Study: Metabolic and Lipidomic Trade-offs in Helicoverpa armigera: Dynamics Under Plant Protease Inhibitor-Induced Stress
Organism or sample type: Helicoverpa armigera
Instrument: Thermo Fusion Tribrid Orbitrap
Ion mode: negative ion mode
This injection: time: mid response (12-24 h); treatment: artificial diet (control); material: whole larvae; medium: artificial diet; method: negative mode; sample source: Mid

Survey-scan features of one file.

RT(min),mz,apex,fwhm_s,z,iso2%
0.67,338.1731,4.7e4,9,-,-
0.67,548.7687,4.6e4,5,-,-
0.67,267.1470,4.6e4,11,-,-
0.67,448.8326,4.1e4,5,-,-
0.67,403.1090,4.0e4,5,-,-
0.67,463.1483,3.4e4,7,-,-
0.67,538.3266,3.2e4,7,-,-
0.67,435.2251,3.1e4,13,-,-
0.67,333.9860,3.1e4,7,-,-
0.67,364.1989,3.0e4,7,-,-
0.67,283.1042,2.9e4,11,-,-
0.67,458.1684,2.8e4,7,-,-
0.67,352.0925,2.8e4,7,-,-
0.67,271.0709,2.7e4,5,-,-
0.67,470.1686,2.6e4,13,-,-
0.67,283.0710,2.4e4,11,-,-
0.67,356.1846,2.4e4,13,-,-
0.67,265.1201,2.3e4,9,-,-
0.67,316.1886,2.3e4,7,-,-
0.67,330.2045,2.2e4,9,-,-
0.67,353.1835,2.2e4,14,-,-
0.67,329.1002,2.0e4,11,-,-
0.67,371.2308,2.0e4,9,-,-
0.67,389.1834,1.8e4,13,-,-
0.70,252.0287,9.4e4,7,-,-
0.70,319.1042,8.7e4,11,-,-
0.70,375.1319,8.0e4,13,-,-
0.70,284.1148,6.9e4,9,-,-
0.70,277.1565,5.3e4,7,-,-
0.70,409.1728,5.2e4,11,-,-
0.70,359.0792,4.7e4,9,-,-
0.70,365.1818,3.9e4,11,-,-
0.70,340.2252,3.8e4,9,-,-
0.70,261.1350,3.8e4,14,-,-
0.70,467.1687,3.7e4,5,-,-
0.70,525.3085,3.5e4,9,-,-
0.70,373.1152,3.4e4,9,-,-
0.70,472.1839,3.2e4,9,-,-
0.70,258.1831,2.9e4,11,-,-
0.70,375.1669,2.7e4,14,-,-
0.70,451.1261,2.6e4,7,-,-
0.70,367.1979,2.0e4,11,-,-
0.73,457.2933,7.8e4,18,-,-
0.73,281.0286,7.7e4,11,-,-
0.73,295.1406,7.3e4,9,-,-
0.73,537.2935,7.0e4,13,1,-
0.73,409.2008,6.2e4,11,-,-
0.73,339.1671,5.6e4,13,-,-
0.73,374.2092,4.9e4,7,-,-
0.73,315.1094,4.6e4,13,-,-
0.73,437.2041,4.3e4,11,-,-
0.73,289.1664,3.5e4,14,-,-
0.73,523.2442,2.5e4,11,-,-
0.73,445.1157,2.4e4,7,-,-
0.73,351.1675,2.4e4,11,-,-
0.73,273.1352,2.2e4,11,-,-
0.73,317.1612,2.0e4,13,-,-
0.73,429.1905,1.9e4,11,-,-
0.73,395.1927,1.6e4,7,-,-
0.73,333.1559,1.4e4,9,-,-
0.73,482.2881,1.3e4,18,-,-
0.73,461.2404,1.3e4,13,-,-
0.76,491.2876,8.6e4,11,1,-
0.76,359.1155,6.3e4,16,-,-
0.76,275.1871,5.8e4,13,-,-
0.76,361.1497,4.7e4,9,-,-
0.76,464.2778,4.0e4,11,-,-
0.76,317.1976,3.6e4,11,-,-
0.76,483.1998,2.5e4,7,-,-
0.76,338.0880,2.5e4,14,-,-
0.76,574.3484,2.4e4,7,-,-
0.76,433.2097,2.1e4,9,-,-
0.76,312.0263,2.1e4,11,-,-
0.76,416.2665,2.0e4,13,-,-
0.76,282.0503,1.9e4,13,-,-
0.76,421.2093,1.6e4,9,-,-
0.76,419.2297,1.5e4,14,-,-
0.76,450.1346,1.4e4,9,-,-
0.76,357.1342,1.4e4,7,-,-
0.76,328.1290,1.3e4,7,-,-
0.76,331.1765,1.3e4,11,-,-
0.76,387.0941,1.2e4,25,-,-
0.76,433.9435,1.1e4,11,-,-
0.76,228.0647,9.3e3,7,-,-
0.79,341.1975,7.2e4,16,1,-
0.79,418.2820,5.1e4,13,-,-
0.79,371.2558,4.4e4,9,-,-
0.79,437.2668,3.5e4,16,-,-
0.79,331.1402,3.4e4,11,-,-
0.79,399.9900,3.4e4,5,-,-
0.79,445.2452,2.9e4,18,-,-
0.79,448.2384,2.9e4,9,-,-
0.79,321.9793,2.9e4,9,-,-
0.79,430.2276,2.8e4,11,-,-
0.79,269.1400,2.7e4,16,-,-
0.79,339.1819,2.7e4,13,-,-
0.79,286.1666,2.5e4,11,-,-
0.79,334.1262,2.3e4,13,-,-
0.79,419.1937,2.3e4,11,-,-
0.79,287.1870,1.8e4,9,-,-
